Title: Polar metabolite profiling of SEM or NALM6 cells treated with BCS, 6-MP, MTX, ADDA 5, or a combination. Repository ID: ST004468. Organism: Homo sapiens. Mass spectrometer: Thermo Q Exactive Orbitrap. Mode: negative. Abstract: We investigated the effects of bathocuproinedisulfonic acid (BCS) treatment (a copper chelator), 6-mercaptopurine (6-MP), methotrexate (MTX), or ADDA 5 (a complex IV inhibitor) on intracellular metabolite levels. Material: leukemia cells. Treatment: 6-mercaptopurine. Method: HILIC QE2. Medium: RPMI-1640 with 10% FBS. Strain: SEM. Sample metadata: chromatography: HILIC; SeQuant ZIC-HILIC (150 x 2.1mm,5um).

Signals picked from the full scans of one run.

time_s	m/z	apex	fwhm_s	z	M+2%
6	80.965	3.3e6	8	-	-
61	80.965	2.9e6	13	-	-
80	80.965	2.5e6	14	-	-
89	106.042	4.5e6	39	-	-
95	80.965	2.7e6	15	-	-
106	885.555	4.8e6	7	1	21
106	788.550	2.6e6	6	1	12
110	379.007	1.7e8	3	1	8
110	422.997	9.1e7	6	1	8
110	333.014	2.6e7	3	1	16
110	306.986	2.0e7	3	1	9
110	350.976	9.6e6	6	1	9
110	242.014	8.1e6	12	-	-
110	283.265	5.0e6	3	1	2
110	332.006	4.0e6	3	-	-
110	364.986	3.0e6	3	-	-
110	349.009	3.0e6	3	1	-
110	255.233	5.9e6	6	1	2
112	109.042	3.3e6	7	1	-
112	80.965	3.2e6	18	-	-
112	83.025	2.5e6	10	-	-
116	226.019	4.5e7	8	1	4
116	153.998	3.4e7	15	1	4
116	293.176	5.7e6	8	1	2
116	274.003	3.8e6	3	1	4
116	257.982	3.1e6	3	1	7
116	394.965	2.6e6	4	1	6
119	547.963	5.9e6	3	1	39
122	547.963	7.1e6	4	1	40
122	157.125	4.2e6	13	1	-
122	847.005	3.9e6	12	1	24
122	80.965	3.0e6	9	-	-
129	192.050	3.7e6	12	1	6
132	242.177	1.1e7	7	1	1
132	302.061	1.1e7	6	1	5
132	346.051	1.1e7	8	1	4
132	272.063	4.6e6	6	1	4
132	268.073	3.2e6	9	1	-
134	80.965	2.8e6	16	-	-
141	178.993	5.2e6	10	1	4
141	148.995	4.3e6	12	-	-
142	115.078	4.0e6	6	-	-
142	236.003	3.1e6	3	1	4
144	135.058	3.7e8	7	1	-
144	165.068	2.0e7	9	1	-
144	155.987	1.0e7	6	1	35
144	107.062	4.8e6	4	1	-
145	121.042	2.1e7	9	1	-
145	237.052	1.4e7	6	1	1
145	149.037	1.3e7	7	1	-
145	151.053	1.2e7	6	1	-
145	226.019	5.3e6	4	-	-
145	161.037	3.5e6	7	1	-
145	133.042	3.1e6	7	1	-
147	379.007	1.7e7	4	1	2
147	475.111	4.9e6	6	1	5
147	518.051	3.2e6	4	1	2
147	182.988	2.7e6	4	1	-
147	591.159	2.6e6	3	1	6
147	661.057	2.6e6	3	1	9
153	165.068	1.2e7	9	1	-
153	237.052	9.5e6	4	1	1
153	381.982	3.5e6	9	1	-
154	80.965	2.9e6	4	-	-
159	237.052	7.5e6	3	1	-
165	237.052	5.4e6	9	1	-
168	364.061	4.4e6	16	1	1
172	170.003	3.6e6	18	-	-
173	148.995	1.3e7	30	1	4
173	80.965	3.1e6	27	-	-
173	109.042	3.0e6	19	1	-
173	121.001	2.9e6	24	-	-
176	106.042	5.6e6	30	-	-
176	94.981	3.0e6	13	-	-
178	178.993	2.0e7	21	1	5
178	193.009	5.7e6	21	1	-
178	222.983	3.1e6	10	1	4
182	222.982	2.7e6	3	-	-
184	94.981	3.5e6	10	-	-
188	197.988	3.8e7	24	1	5
188	397.947	2.7e6	6	1	14
194	152.990	5.9e6	6	-	-
196	222.983	2.6e6	4	1	4
197	80.965	3.0e6	12	-	-
201	410.960	3.2e7	3	1	7
201	381.970	2.3e7	3	1	9
201	460.904	5.7e6	12	-	-
201	126.970	4.8e6	7	-	-
201	378.988	4.6e6	3	1	5
201	222.983	3.1e6	3	1	3
207	458.909	3.3e7	12	1	-
207	365.975	3.0e7	6	1	9
207	122.993	6.9e6	10	-	-
207	170.011	6.5e6	12	-	-
207	167.995	5.8e6	7	1	-
207	319.970	5.3e6	19	1	8
207	142.964	2.7e6	9	-	-
209	124.993	4.2e6	12	-	-
212	274.985	4.7e6	29	-	-
212	138.987	4.3e6	10	-	-
212	152.973	2.7e6	42	-	-
215	124.995	3.3e6	15	-	-
215	111.010	3.0e6	4	-	-
216	101.025	4.0e6	7	-	-
218	129.021	2.2e7	13	1	1
218	135.058	4.8e6	23	-	-
220	338.958	1.2e7	11	-	-
222	153.994	2.9e6	19	1	-
226	153.993	4.6e6	4	-	-
228	426.937	3.0e8	4	1	12
228	292.965	3.2e7	4	1	12
228	338.958	3.1e7	4	1	13
228	458.909	2.7e7	4	1	15
228	365.975	2.5e7	4	1	9
228	381.970	9.8e6	4	1	-
228	410.960	6.6e6	4	1	16
228	289.954	3.4e6	51	-	-
228	291.957	3.1e6	8	-	-
228	520.964	3.1e6	4	-	-
228	321.985	2.9e6	4	-	-
228	382.948	2.6e6	7	1	16
229	790.941	7.7e7	6	1	22
229	154.964	3.6e7	52	-	-
229	126.970	1.7e7	29	-	-
229	822.913	1.0e7	4	-	-
229	124.995	7.8e6	17	-	-
229	107.992	6.5e6	26	-	-
229	124.000	5.9e6	4	-	-
229	156.960	3.3e6	58	-	-
229	277.995	2.5e6	4	-	-
232	139.991	6.9e6	9	-	-
237	258.978	2.8e6	10	-	-
238	396.970	6.7e6	5	-	-
238	153.994	5.4e6	7	-	-
238	257.871	4.1e6	8	-	-
241	186.958	6.1e6	55	-	-
242	142.964	4.9e6	51	-	-
242	258.094	4.2e6	4	-	-
243	257.875	3.5e6	4	-	-
244	184.962	6.5e7	61	1	-
244	123.058	5.9e6	40	-	-
245	228.951	8.7e6	45	-	-
245	151.982	5.2e6	17	-	-
245	153.068	5.2e6	39	-	-
245	245.972	3.5e6	11	-	-
245	167.006	3.3e6	39	-	-
245	138.970	2.6e6	35	-	-
246	126.970	1.6e7	36	-	-
246	258.089	4.7e6	6	1	-
246	106.997	3.4e6	6	-	-
248	792.939	5.3e7	6	-	-
248	338.958	1.6e7	4	1	-
248	107.992	9.4e6	10	-	-
248	822.913	7.2e6	9	-	-
248	124.000	6.6e6	19	-	-
248	306.967	4.5e6	7	-	-
248	277.990	4.3e6	5	-	-
248	307.004	3.1e6	6	-	-
248	395.169	2.8e6	4	-	-
248	112.988	2.6e6	17	-	-
249	277.944	2.8e6	17	-	-
251	258.094	5.2e6	3	-	-
251	213.983	3.0e6	9	-	-
252	123.010	3.1e6	55	-	-
254	257.869	4.5e6	4	-	-
255	338.958	1.6e7	5	-	-
255	124.000	8.5e6	6	-	-
255	277.996	4.7e6	10	-	-
255	307.004	3.9e6	4	-	-
255	94.996	3.7e6	35	-	-
255	395.169	2.9e6	7	-	-
257	110.992	6.2e7	23	-	-
257	258.978	1.0e7	10	-	-
257	229.959	5.1e6	32	-	-
257	258.087	3.3e6	7	-	-
258	429.936	2.8e6	5	-	-
258	107.992	1.1e7	96	-	-
259	790.942	2.5e8	12	1	23
259	87.885	1.2e7	9	-	-
259	822.913	7.6e6	13	-	-
259	123.996	4.5e6	62	-	-
262	307.004	4.8e6	10	-	-
262	395.178	3.7e6	9	-	-
264	258.978	9.4e6	12	-	-
265	153.994	8.3e6	9	-	-
269	258.091	8.4e6	26	-	-
269	257.868	4.6e6	10	-	-
269	382.966	4.5e6	12	1	-
270	790.942	3.0e8	6	1	20
270	122.993	6.2e7	40	-	-
270	87.885	1.4e7	4	-	-
270	395.174	4.9e6	7	-	-
270	307.004	4.3e6	4	-	-
270	164.019	3.7e6	27	-	-
271	168.985	1.0e7	110	-	-
272	134.008	4.6e6	106	-	-
272	233.977	2.5e6	8	-	-
274	257.874	8.8e6	23	-	-
274	202.988	3.1e6	98	-	-
274	258.087	3.0e6	4	-	-
279	301.011	5.4e6	29	-	-
279	257.869	4.9e6	7	-	-
280	228.979	9.6e6	71	-	-
280	247.978	2.8e6	14	-	-
281	257.872	1.0e7	9	-	-
281	135.988	8.9e6	107	-	-
281	174.985	6.6e6	29	-	-
281	123.988	4.6e6	77	-	-
281	394.758	4.5e6	10	-	-
281	129.021	3.6e6	7	-	-
281	139.024	3.2e6	32	-	-
283	153.994	8.2e6	6	-	-
283	199.983	6.6e6	107	-	-
283	201.022	4.8e6	68	-	-
283	112.988	4.6e6	96	-	-
283	398.968	4.4e6	7	-	-
283	234.985	3.9e6	8	-	-
283	124.988	3.4e6	107	-	-
283	262.983	3.2e6	3	-	-
283	260.969	3.2e6	6	-	-
283	184.024	2.9e6	36	-	-
283	138.982	2.8e6	6	-	-
283	189.980	2.8e6	14	-	-
283	176.985	2.8e6	29	-	-
283	82.996	2.5e6	19	-	-
284	243.990	2.6e6	10	-	-
284	154.986	8.8e6	65	-	-
284	277.944	8.5e6	8	-	-
284	245.972	7.9e6	4	-	-
284	151.982	7.5e6	43	-	-
284	94.996	5.2e6	25	-	-
284	641.946	5.0e6	7	-	-
284	625.952	4.4e6	5	-	-
284	258.008	3.6e6	17	-	-
286	352.971	7.0e6	19	-	-
286	214.988	5.4e6	101	-	-
287	258.095	5.3e6	9	-	-
288	304.978	7.2e6	63	-	-
288	394.931	4.0e6	10	-	-
288	395.180	2.9e6	8	-	-
288	110.992	8.2e7	46	1	-
288	233.982	2.5e7	91	-	-
288	306.971	4.0e6	3	-	-
288	198.003	3.7e6	62	-	-
288	235.978	2.9e6	18	-	-
290	124.995	1.3e7	110	-	-
290	162.003	6.4e6	106	-	-
290	245.972	3.6e6	5	-	-
291	257.959	4.5e6	22	-	-
291	257.967	2.3e7	100	-	-
291	227.006	2.0e7	101	1	-
291	201.993	1.0e7	103	-	-
291	277.975	5.7e6	26	-	-
291	232.986	3.6e6	26	-	-
292	273.976	6.5e7	110	-	-
292	275.980	5.4e7	109	-	-
293	216.979	1.2e7	93	1	-
293	258.089	8.1e6	5	1	-
293	394.987	7.7e6	29	-	-
293	106.997	5.4e6	12	-	-
293	225.998	4.9e6	12	-	-
293	121.001	4.0e6	97	-	-
293	395.168	3.9e6	17	-	-
293	364.992	3.1e6	10	-	-
294	258.984	4.8e8	100	-	-
294	200.018	2.7e7	106	-	-
294	257.993	2.0e7	41	-	-
294	203.995	9.0e6	98	-	-
294	201.003	5.3e6	30	-	-
294	164.990	4.2e6	59	-	-
294	206.991	3.4e6	43	-	-
294	307.000	3.2e6	10	-	-
294	241.975	2.6e6	6	-	-
294	168.047	2.5e6	49	-	-
295	303.975	5.3e7	106	-	-
296	258.095	5.9e6	4	-	-
296	258.004	4.7e6	38	-	-
297	261.214	3.4e6	100	-	-
297	139.991	2.7e7	59	-	-
297	173.008	2.7e6	42	-	-
298	277.990	5.3e6	10	-	-
299	350.976	7.4e7	29	-	-
299	261.996	7.7e6	14	-	-
299	306.967	6.0e6	13	-	-
299	278.984	4.7e6	4	-	-
300	259.970	2.5e6	9	-	-
303	245.972	5.2e6	4	-	-
303	321.985	4.4e6	6	-	-
303	364.992	4.4e6	4	-	-
303	277.996	4.3e6	4	-	-
303	793.941	2.8e7	6	1	-
303	139.991	2.4e7	6	1	-
303	87.885	1.7e7	6	-	-
303	394.944	1.4e7	5	-	-
303	351.979	1.1e7	4	-	-
303	278.983	6.7e6	4	-	-
303	394.931	6.3e6	9	-	-
303	394.755	5.9e6	14	1	-
303	87.997	4.8e6	4	-	-
303	398.968	4.4e6	4	-	-
303	154.998	3.0e6	10	-	-
303	306.842	2.9e6	4	-	-
303	153.990	2.6e6	14	-	-
304	172.024	1.2e7	103	-	-
304	226.009	6.4e6	22	-	-
304	229.016	2.6e6	5	-	-
304	258.028	2.6e6	4	-	-
306	153.994	8.2e6	7	-	-
306	177.980	4.2e6	97	-	-
306	229.976	2.9e6	8	-	-
307	94.996	5.1e6	22	-	-
307	229.959	4.3e6	13	-	-
308	394.763	3.0e6	10	-	-
309	207.983	2.9e6	35	-	-
310	259.978	2.8e8	99	-	-
310	169.993	1.3e8	110	1	-
310	258.092	1.0e7	10	-	-
310	258.000	7.9e6	12	-	-
310	258.012	2.7e6	9	-	-
312	138.987	4.4e8	109	1	4
312	110.992	7.6e7	42	-	-
312	122.993	6.5e7	71	-	-
312	213.993	2.7e7	98	1	-
312	199.011	2.2e7	106	1	-
312	217.987	1.1e7	100	-	-
312	87.885	9.8e6	6	-	-
312	171.016	8.0e6	104	-	-
312	395.174	5.1e6	6	-	-
312	188.985	3.7e6	36	-	-
312	184.024	2.8e6	29	-	-
312	176.985	2.8e6	13	-	-
313	230.990	3.7e7	101	1	-
313	231.983	2.9e7	96	-	-
313	242.982	2.4e7	96	-	-
313	352.971	8.4e6	14	-	-
313	257.963	8.1e6	84	-	-
313	257.955	3.1e6	10	-	-
313	205.975	3.0e6	84	-	-
314	197.988	1.4e8	113	1	-
314	139.987	3.5e6	100	-	-
314	215.988	2.9e6	16	-	-
316	257.982	3.2e9	110	-	-
316	306.986	9.3e8	35	1	9
316	259.984	3.6e8	99	-	-
316	229.987	3.0e8	102	-	-
316	260.981	3.5e7	102	-	-
316	232.974	3.2e7	96	-	-
316	231.990	3.1e7	96	-	-
316	261.981	2.7e7	97	-	-
316	196.980	1.3e7	52	-	-
316	274.980	9.9e6	63	-	-
316	230.982	9.9e6	69	-	-
316	394.755	5.9e6	6	-	-
316	305.970	5.0e6	68	-	-
316	395.169	4.2e6	6	-	-
316	395.008	3.0e6	4	-	-
317	152.990	1.8e8	116	-	-
317	154.986	8.6e6	49	-	-
319	262.989	6.9e6	7	-	-
319	154.997	4.3e6	9	-	-
319	258.008	2.9e6	14	-	-
320	204.980	8.9e6	97	-	-
320	256.974	5.9e6	29	-	-
322	258.094	7.7e6	17	-	-
322	275.972	6.4e6	88	-	-
322	206.991	2.7e6	22	-	-
322	258.028	2.6e6	4	-	-
323	278.984	6.5e6	8	-	-
323	87.996	4.6e6	6	-	-
323	310.977	2.5e6	13	-	-
326	790.941	5.0e8	9	1	23
326	395.968	3.9e8	29	-	-
326	276.988	6.4e7	13	1	-
326	394.938	1.5e7	29	-	-
326	309.985	1.1e7	34	-	-
326	308.991	9.8e6	49	1	-
326	193.009	9.0e6	54	-	-
326	87.884	8.1e6	7	-	-
326	307.004	5.8e6	14	-	-
326	395.179	4.7e6	13	-	-
327	153.998	5.6e8	22	1	5
327	124.000	1.4e7	38	-	-
327	171.989	7.1e6	74	-	-
327	395.000	6.4e6	23	-	-
327	185.970	5.9e6	93	-	-
327	138.993	2.6e6	7	-	-
329	306.971	4.1e6	13	-	-
329	228.997	3.7e6	9	-	-
330	205.987	2.7e7	106	-	-
330	245.982	1.8e7	76	-	-
332	212.985	8.9e6	87	-	-
333	260.987	2.4e7	17	1	-
333	257.970	2.1e7	90	-	-
333	257.872	9.7e6	22	1	11
333	175.011	8.4e6	93	-	-
333	153.994	8.3e6	6	-	-
333	215.995	7.0e6	96	-	-
333	232.994	4.0e6	6	-	-
333	234.970	3.7e6	9	-	-
333	207.983	2.8e6	13	-	-
